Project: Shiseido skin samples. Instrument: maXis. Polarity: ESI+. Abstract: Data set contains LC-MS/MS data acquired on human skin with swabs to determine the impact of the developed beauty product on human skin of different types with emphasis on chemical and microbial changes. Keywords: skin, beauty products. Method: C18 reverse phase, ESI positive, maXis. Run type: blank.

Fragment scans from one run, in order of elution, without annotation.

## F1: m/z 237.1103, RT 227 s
123.0817,139
161.1288,69
167.0396,55
169.0125,137
187.0916,116
203.1079,123
204.0777,131
205.0948,122
206.0907,233
215.9430,104
217.9414,131
218.9328,115
220.0515,112
221.0774,132
221.1015,100
228.1031,143
237.1105,999

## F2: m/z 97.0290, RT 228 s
78.9967,999

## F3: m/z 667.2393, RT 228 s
167.0673,61
185.1165,34
322.1226,51
333.0976,42
339.1376,37
351.2216,55
394.0634,37
403.1390,47
429.1801,39
435.1208,43
440.1410,149
467.1282,40
480.1935,34
523.8681,38
621.7083,40
654.7181,36
665.2385,38
667.2375,999

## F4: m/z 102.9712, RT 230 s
79.0623,36
84.9592,999
88.0212,421
97.0272,126
102.9722,346

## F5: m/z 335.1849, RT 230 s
168.0734,37
177.0004,42
210.0705,39
225.0653,40
269.0359,40
272.0812,43
283.0908,39
288.8957,39
297.0692,43
311.3145,39
315.1096,49
317.2234,38
321.0975,60
322.0826,38
328.1406,37
333.1621,41
333.2026,37
335.1844,999

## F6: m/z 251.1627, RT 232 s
95.0907,15
160.9529,19
166.1368,20
167.1122,18
182.0982,23
190.0510,15
198.9284,38
210.9488,19
214.9193,20
216.9420,54
227.9502,16
232.9525,25
233.1488,31
234.9550,254
238.1085,20
241.1129,18
242.1089,19
251.1622,999

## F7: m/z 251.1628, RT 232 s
93.9828,8
99.0811,5
173.9340,6
174.9256,7
194.9491,5
198.9325,16
214.9163,11
216.9423,26
232.9257,8
233.1086,5
233.1533,14
234.9532,138
251.1621,999

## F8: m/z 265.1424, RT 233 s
93.0700,197
99.0449,231
107.0476,170
111.0414,185
135.0808,206
155.0763,201
167.0699,683
167.1683,248
178.0743,166
183.0649,170
183.8921,214
194.9068,229
205.0850,176
213.0795,161
219.0495,212
230.9306,178
247.1704,231
265.1417,999

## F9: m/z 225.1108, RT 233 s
107.0845,207
143.0290,323
144.0607,267
149.0557,217
150.0524,323
154.0919,252
158.0265,230
158.9875,351
163.0450,232
183.9848,235
191.0610,230
193.0858,346
200.1126,419
207.0788,235
209.0863,230
217.0829,237
223.0934,343
225.1091,999

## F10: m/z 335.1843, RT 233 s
147.0457,100
175.0706,115
179.0828,104
206.8897,109
211.1698,101
236.8780,96
240.0020,97
243.8690,114
257.1142,122
269.1227,98
277.1780,342
278.1853,198
303.8797,106
305.1508,100
317.9988,98
319.1937,103
333.1634,214
335.1838,999

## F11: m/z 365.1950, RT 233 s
137.0225,107
145.0552,131
167.0697,317
193.0859,113
207.0989,122
209.1161,161
249.1467,104
255.0997,120
261.0613,121
284.1472,108
289.1190,104
305.1754,105
332.1578,102
333.1267,128
343.1179,142
363.1787,415
363.2119,527
365.1962,999

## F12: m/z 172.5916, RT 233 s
81.0352,232
95.0848,180
109.1075,226
115.0477,290
115.9663,370
116.0029,159
118.9271,125
124.9710,333
125.0705,373
133.9784,999
152.9836,367
155.0997,306
164.0846,593
167.0353,64

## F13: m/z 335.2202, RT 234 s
99.0434,16
123.0805,21
167.0650,21
211.1280,15
231.0169,21
267.0500,26
277.1774,239
278.1735,19
290.1932,15
291.0995,21
303.1407,16
318.8995,17
319.1880,21
326.1900,20
333.1545,38
333.2007,68
333.2278,28
335.2197,999

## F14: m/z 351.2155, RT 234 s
159.1214,40
167.0647,52
178.1320,23
193.0545,25
210.0934,24
217.8910,25
232.0543,24
233.1136,32
251.1221,45
282.1766,27
284.1357,28
294.1819,24
306.1500,32
318.1950,29
333.2047,25
335.1919,24
349.1986,358
351.2138,999

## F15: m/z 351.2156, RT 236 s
125.0758,23
215.1408,27
234.8964,25
235.9021,32
251.1236,72
252.1286,23
265.0182,21
275.1731,22
300.9539,25
301.0786,26
305.0099,27
307.1677,25
313.1171,20
331.0672,28
333.2011,31
344.1557,31
349.1938,320
351.2140,999

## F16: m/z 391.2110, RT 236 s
119.0898,65
217.0701,73
243.0635,82
245.1376,60
265.1380,63
268.1067,62
292.9030,61
303.0822,61
331.1614,90
352.7480,70
361.1633,60
363.0865,62
371.8729,80
372.8909,93
388.9133,64
389.2032,210
389.2290,129
391.2102,999

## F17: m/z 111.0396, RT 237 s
78.0002,482
88.0225,530
88.0776,86
97.0289,999
99.0137,542

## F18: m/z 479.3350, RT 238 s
166.0826,75
179.0737,71
201.0237,72
251.1230,101
251.1616,999
252.1659,311
265.1365,72
304.0343,76
304.1113,71
304.1928,71
307.1920,89
332.0779,78
358.7465,83
461.2593,85
463.2635,87
464.8778,146
477.2406,175
477.2791,130

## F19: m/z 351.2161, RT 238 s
109.0671,43
233.1218,62
251.1196,50
256.0326,41
261.1683,38
266.0996,36
297.0804,30
300.1363,31
315.1898,40
317.1022,40
319.0979,38
331.1891,33
333.2045,47
335.2193,31
346.9015,32
349.1654,66
349.1984,560
351.2155,999

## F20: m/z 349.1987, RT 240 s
115.0100,40
147.0756,38
165.0775,40
195.0051,37
202.1081,39
235.1263,46
252.8708,49
256.1212,60
286.0364,41
291.0805,45
291.1571,63
320.9015,54
323.0907,96
324.8779,45
332.0973,39
339.8967,42
347.1917,50
349.1965,999

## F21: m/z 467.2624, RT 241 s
131.0544,57
167.0701,58
214.0211,55
233.1125,56
251.1235,261
253.1387,59
281.1441,56
293.1325,66
349.1977,56
351.1796,57
374.8256,71
408.2025,60
446.8881,59
464.8803,109
465.1559,68
465.2426,311
465.2784,208
467.2593,999

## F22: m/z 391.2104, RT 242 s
107.1103,54
125.1013,58
244.9270,55
247.0541,47
248.9380,47
293.1358,73
293.9028,52
299.1145,57
310.1110,85
326.1029,105
328.7098,51
349.0824,60
361.1296,49
373.2151,74
388.8922,68
389.2018,47
389.7069,61
391.2101,999

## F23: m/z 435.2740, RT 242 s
167.0702,31
209.0135,17
224.1213,17
283.0431,20
289.0878,17
335.1795,20
348.1898,18
377.1970,28
377.2292,28
378.8766,17
399.1037,17
403.1172,17
417.2659,28
418.2630,17
419.2346,25
433.2213,72
433.2532,104
435.2705,999

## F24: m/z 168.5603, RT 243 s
105.0332,999
115.0068,218
125.0648,246
152.9492,150

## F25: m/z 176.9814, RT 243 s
79.0644,131
97.9678,217
116.9854,164
133.0083,137
133.9782,168
140.9606,154
150.1052,131
158.9680,219
159.0014,164
159.9703,319
160.0867,55
166.0450,250
170.9573,162
173.8539,102
176.9826,999

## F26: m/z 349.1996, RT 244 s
177.0603,35
184.9171,30
187.9089,43
190.0963,43
203.0981,31
218.1116,37
247.1293,45
253.1049,30
268.1310,37
268.1772,38
295.0879,37
305.1180,31
306.8655,31
318.8782,31
329.1302,30
347.1823,95
347.2342,37
349.1988,999

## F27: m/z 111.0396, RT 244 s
74.9704,845
88.0243,845
97.0263,999

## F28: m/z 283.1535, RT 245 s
95.0497,63
109.0646,62
137.1000,58
170.0775,68
176.0801,68
187.0881,65
197.0900,71
205.1085,69
209.0805,67
221.9246,65
245.0736,58
248.2541,60
263.0779,110
264.0785,151
267.0725,64
276.0552,68
281.1322,75
283.1509,999

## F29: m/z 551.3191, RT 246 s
125.0553,87
137.0595,104
192.0838,98
193.0845,75
209.0773,81
232.0573,70
309.1630,77
335.2006,81
347.1869,74
349.1958,111
393.2238,112
435.2030,98
435.2424,76
519.2913,83
527.5131,71
529.1552,110
549.2999,670
551.3204,999

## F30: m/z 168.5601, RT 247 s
99.0831,319
105.0351,999
106.0091,108
106.0360,995
110.0138,315
131.0088,440
144.9671,303
149.0126,311
151.0889,357
157.0510,493
161.9966,473

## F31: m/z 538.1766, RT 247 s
163.0752,88
183.0390,90
279.0125,85
291.0890,98
335.1822,103
358.1418,105
367.1135,138
368.0637,92
392.0337,86
419.2346,88
444.1053,89
453.1017,91
477.2892,110
514.1631,95
535.2527,155
535.3220,999
536.3217,418
538.1796,439

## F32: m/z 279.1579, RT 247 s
99.0477,52
129.0699,57
138.0425,66
149.1360,60
161.0498,59
173.0664,95
176.8963,53
186.0906,68
193.0775,66
215.8843,71
217.0814,74
217.9395,73
232.9351,67
238.0668,65
261.1835,60
266.0736,119
277.1702,77
279.1579,999

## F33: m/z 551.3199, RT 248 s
179.0719,130
224.1002,131
267.1642,145
274.0696,126
285.0428,137
295.1131,144
307.1606,164
317.7046,127
349.1558,181
433.2301,168
493.2761,133
497.1434,147
505.8109,153
526.9908,232
531.1766,136
533.2972,170
549.3001,999
549.3638,130

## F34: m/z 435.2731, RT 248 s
125.0978,19
150.0425,20
173.0951,22
209.0810,25
213.1037,19
237.1211,20
251.1229,22
261.1096,19
292.1960,19
317.1389,30
319.1629,22
351.8383,20
378.2050,19
417.2570,30
433.1841,18
433.2230,75
433.2560,93
435.2697,999

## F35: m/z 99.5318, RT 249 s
79.0160,642
87.0044,82
88.0231,999
88.0582,55
90.0050,179
97.0297,460

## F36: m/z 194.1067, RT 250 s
91.0455,234
109.1007,259
138.0624,198
149.0020,198
149.1296,413
151.0678,266
158.9721,588
170.9653,200
172.0769,270
172.1117,484
173.0874,207
174.9744,266
175.9812,245
176.0942,393
176.9807,999
185.0968,808
188.9795,223
194.1080,647

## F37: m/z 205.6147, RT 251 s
129.0583,92
163.0725,82
167.0894,96
170.0770,86
176.0907,94
179.0949,106
180.0997,87
181.1161,176
184.0694,80
185.1033,245
186.0916,87
187.0697,97
194.1082,999
194.1505,97
194.2074,97
195.1078,97
197.7633,79
203.1137,453

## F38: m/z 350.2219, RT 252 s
151.0678,498
207.1011,660
235.0148,430
235.0909,490
238.1217,430
251.1268,403
269.1040,999
274.9824,494
277.2246,407
291.1727,773
295.2258,807
301.2142,396
307.1544,437
319.1843,754
331.0438,449
332.3902,426
333.1730,441
348.1809,513

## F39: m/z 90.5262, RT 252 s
81.5225,235
88.0227,999

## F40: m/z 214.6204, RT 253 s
117.0435,282
138.1040,225
151.0722,246
152.0603,541
154.9868,397
174.9340,350
176.1154,387
177.0590,195
179.1419,394
181.0592,346
183.0283,320
186.1017,330
191.0206,222
192.9943,370
194.9441,229
203.1125,999
205.0327,232
205.0695,279

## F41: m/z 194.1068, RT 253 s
95.0846,202
119.0260,212
123.1127,156
133.0631,149
134.0690,136
135.0447,159
158.9719,200
160.0793,138
161.0610,202
162.0957,163
163.0123,113
174.9540,122
174.9819,430
175.1520,281
175.9754,97
176.9819,999
184.1049,175
188.9652,125

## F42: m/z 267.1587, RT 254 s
95.0519,54
139.1123,42
157.1002,48
166.0181,68
191.8991,64
204.0547,50
212.9259,73
221.0810,52
223.1146,49
230.9112,52
232.9261,66
233.1481,57
248.9386,70
249.0684,59
250.9355,104
254.0719,44
259.1288,82
267.1577,999

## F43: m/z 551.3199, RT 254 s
221.1175,102
234.1143,104
251.1245,104
265.1385,126
291.1588,147
307.1490,123
325.1628,130
333.1724,97
335.1817,139
351.1848,103
436.2292,111
451.2630,160
453.2700,98
493.2757,114
548.3123,142
549.3035,686
549.3475,310
551.3178,999

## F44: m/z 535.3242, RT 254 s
133.0651,90
249.1473,80
265.1412,74
269.0190,71
319.1914,80
349.2015,76
419.2382,154
433.2430,71
462.2783,82
477.2869,148
491.2998,71
505.1608,72
517.3039,84
519.3201,87
532.2637,100
533.2712,243
533.3074,420
535.3220,999

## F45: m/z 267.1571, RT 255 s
175.0831,46
181.0835,38
184.0273,38
202.0453,39
208.1482,35
212.9125,42
214.1073,44
216.1115,45
217.0569,37
234.8718,49
236.1069,42
239.1248,41
246.1501,47
248.9373,103
251.1484,71
259.1297,40
264.0903,46
267.1584,999

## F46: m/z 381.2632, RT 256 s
99.0884,60
150.0720,65
150.0971,58
153.0569,68
206.0227,58
227.1217,56
243.0424,64
260.1213,55
266.1444,83
285.1431,63
290.1183,58
309.1238,62
321.2055,73
342.0933,56
363.2647,60
379.2107,126
379.2486,270
381.2602,999

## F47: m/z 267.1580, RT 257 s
107.0473,32
147.1156,28
158.0603,31
165.0929,32
168.0625,37
175.0278,28
177.0189,30
184.1109,31
209.1193,38
217.1172,27
231.1072,32
238.1206,28
240.8982,31
243.0354,30
246.9878,29
256.0976,32
259.1146,32
267.1563,999

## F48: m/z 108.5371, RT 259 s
87.0032,809
98.5132,999
99.5322,533

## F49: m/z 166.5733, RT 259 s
102.9676,271
105.0364,488
108.9987,355
113.9634,602
123.0372,650
137.0931,277
138.0992,494
139.0144,999
148.9760,650
154.1287,469
161.1710,217

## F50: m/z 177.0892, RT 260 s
113.9640,111
119.0464,171
124.9927,205
141.9580,162
142.9509,40
156.9427,225
156.9771,227
158.9663,661
159.9957,227
168.9267,254
174.9940,187
177.0886,999

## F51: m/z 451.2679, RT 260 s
123.0474,75
125.0985,68
245.1366,54
249.1461,99
277.1038,59
291.1618,71
292.1539,66
333.1992,142
335.1775,55
377.2385,55
379.2648,64
393.2229,76
398.2154,70
405.3821,59
415.2315,88
419.2448,161
449.2503,756
451.2696,999

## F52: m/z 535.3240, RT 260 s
137.0589,53
193.1179,56
223.0977,57
249.1468,52
251.1338,63
267.1569,65
301.1305,61
315.1620,51
333.1890,50
351.1458,58
417.2259,82
419.2491,91
477.2913,86
517.3042,63
532.3019,61
533.3051,482
533.3906,68
535.3243,999

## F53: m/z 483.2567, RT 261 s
123.0387,203
185.0536,143
186.0793,138
201.1310,149
227.0591,163
245.9078,159
293.1682,143
297.1086,300
311.1204,142
314.8533,265
337.1687,134
367.1706,238
380.0976,146
399.1945,176
407.2038,162
481.2447,636
481.2738,739
483.2569,999

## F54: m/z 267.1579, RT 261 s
101.0571,89
138.0412,150
179.1030,121
183.0315,152
203.0639,94
207.0024,84
207.0979,93
212.9236,106
213.0320,88
217.0942,128
222.0398,136
224.0960,102
245.0479,93
245.1124,121
249.1585,109
251.1678,129
256.1180,101
267.1557,999

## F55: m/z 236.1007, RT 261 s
79.0573,172
95.0869,193
105.0719,243
125.9862,249
148.0763,170
153.0902,172
168.0666,243
171.1008,174
188.0701,185
189.1090,234
190.0741,97
191.0397,114
212.9380,145
215.0405,178
218.0174,149
223.0688,238
227.0559,377
236.0984,999

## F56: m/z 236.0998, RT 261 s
160.1270,257
175.1116,348
176.9163,132
189.0466,354
190.1124,210
198.0890,326
198.9341,282
205.1005,323
213.0462,119
216.9469,207
217.1163,254
217.9356,272
224.0889,232
226.0839,63
227.0591,567
228.1048,182
229.8830,207
236.0969,999

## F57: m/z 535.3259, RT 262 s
137.0587,65
251.1238,72
265.1470,64
279.1607,64
309.1678,74
311.1847,66
335.1897,58
351.1772,74
419.2410,80
421.2767,74
448.3866,48
475.2642,82
477.2831,49
515.2980,53
517.3189,53
532.2870,80
533.3103,503
535.3198,999

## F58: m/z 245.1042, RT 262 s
109.0431,448
123.0790,185
153.0647,374
169.1232,200
171.0952,396
207.0932,252
213.0410,377
215.0559,244
219.0678,196
222.1503,396
225.1037,374
226.1292,274
229.2130,274
236.1004,374
236.1784,396
237.1074,448
245.1052,999

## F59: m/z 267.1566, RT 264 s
95.0843,70
117.0694,82
121.1024,105
149.0964,74
155.0732,75
161.0508,84
194.9038,125
207.1215,104
216.1256,79
217.0748,70
225.1862,72
231.8947,92
237.1209,98
248.9438,221
259.1020,97
259.1396,103
260.1266,77
267.1562,999

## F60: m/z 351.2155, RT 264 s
84.0525,30
101.0647,31
159.1198,24
195.1402,23
222.1227,24
232.9374,31
233.0748,28
251.1269,49
266.0027,23
273.1006,37
285.1074,24
308.0946,23
317.2180,26
320.8914,24
333.1943,27
348.1105,36
349.1991,112
351.2160,999

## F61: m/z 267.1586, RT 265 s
119.0844,60
133.1064,63
148.0640,60
154.0677,70
155.1048,64
171.1025,65
213.0970,86
221.0684,77
226.1159,63
230.9286,92
233.0486,72
248.9336,114
250.1389,73
257.1203,57
259.1537,90
265.0789,101
265.1415,131
267.1588,999

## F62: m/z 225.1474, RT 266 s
97.0622,41
141.1308,61
159.9691,63
165.0885,56
170.0200,15
180.1021,66
182.2289,21
199.0627,24
207.1725,113
207.1986,16
207.9690,19
211.9499,60
213.1002,42
214.9328,85
221.0474,75
225.1474,999

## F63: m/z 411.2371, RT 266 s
123.0394,38
125.0058,50
125.0968,65
133.1116,44
195.0961,47
239.1307,65
251.1312,47
293.2043,40
304.1735,45
305.1057,43
333.1439,44
378.2427,37
388.8904,40
393.2741,37
396.9341,38
409.2188,232
409.2610,95
411.2364,999

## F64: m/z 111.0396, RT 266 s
74.9752,189
88.0220,164
90.5232,189
91.3639,18
92.5205,130
99.5314,999
109.0198,171

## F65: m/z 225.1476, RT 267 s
121.1004,374
123.0805,190
147.0763,168
152.9530,217
153.0723,251
156.0673,190
173.0938,206
173.9820,156
183.0294,156
184.9406,222
185.9425,240
189.1306,190
194.9463,313
202.1013,208
214.9461,161
215.0570,168
215.0932,193
225.1465,999

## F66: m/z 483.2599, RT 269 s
123.0396,169
137.0604,174
177.1324,173
223.9219,180
236.1283,154
272.1101,162
297.1112,344
314.1077,187
335.2003,170
346.1955,170
349.1658,209
410.8315,154
443.0793,177
460.1106,161
481.2166,156
481.2796,603
481.3110,297
483.2599,999

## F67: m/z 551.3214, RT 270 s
239.0946,73
251.1313,143
291.1489,97
309.1661,188
312.6868,83
329.7310,89
335.1829,175
350.2010,126
392.4506,76
420.2426,90
434.2592,80
445.4888,74
531.2805,78
548.3221,82
548.3643,83
549.3088,733
549.3543,365
551.3141,999

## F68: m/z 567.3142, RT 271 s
83.0492,212
207.0992,168
251.1286,283
305.1663,220
351.1777,336
435.2287,161
490.1524,148
520.2625,127
522.2900,143
526.6702,127
532.1887,160
542.6866,204
564.2761,133
564.3223,161
564.3434,173
565.3046,753
565.3423,591
567.3155,999

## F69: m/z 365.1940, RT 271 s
84.0532,166
153.0620,220
167.0695,291
203.1014,183
211.1312,176
225.8603,151
236.1774,158
253.1052,149
258.1369,154
264.0855,168
268.0911,168
302.1017,151
317.0820,156
333.1474,166
345.2903,166
363.1772,477
363.2135,672
365.1939,999

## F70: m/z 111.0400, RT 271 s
88.0234,417
97.0277,999
99.0116,82
100.0291,203
104.0469,28

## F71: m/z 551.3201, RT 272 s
197.1296,90
207.0964,102
248.1358,103
251.1237,207
293.1660,136
335.1804,287
345.2153,104
349.2065,154
385.1541,104
433.2245,187
433.8216,92
503.2931,95
532.7724,98
533.3097,98
548.3319,123
549.3073,464
549.3670,439
551.3163,999

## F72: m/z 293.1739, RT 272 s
95.0828,107
99.0415,136
101.0583,110
155.0335,101
165.0361,132
169.1024,100
174.9352,143
183.0994,105
205.0489,100
213.8818,102
214.1261,158
218.0827,134
235.8988,112
245.0999,101
250.9386,107
280.1522,128
286.1414,118
293.1733,999

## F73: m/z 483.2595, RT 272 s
123.0403,357
149.1300,316
159.1174,408
181.0852,289
224.2764,302
231.1296,300
307.1617,305
309.1977,286
345.2840,291
374.8339,359
392.8350,302
407.1198,357
423.2337,324
428.8599,300
464.8731,365
481.2469,779
481.3209,561
483.2601,999

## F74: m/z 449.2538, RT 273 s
91.0558,133
119.0842,145
123.0400,193
123.0820,206
204.0205,128
221.1087,153
251.1327,198
291.1217,137
315.2690,126
333.2086,128
391.2355,132
408.2926,154
413.1522,128
414.8667,135
418.1325,128
447.2374,663
447.2683,427
449.2480,999
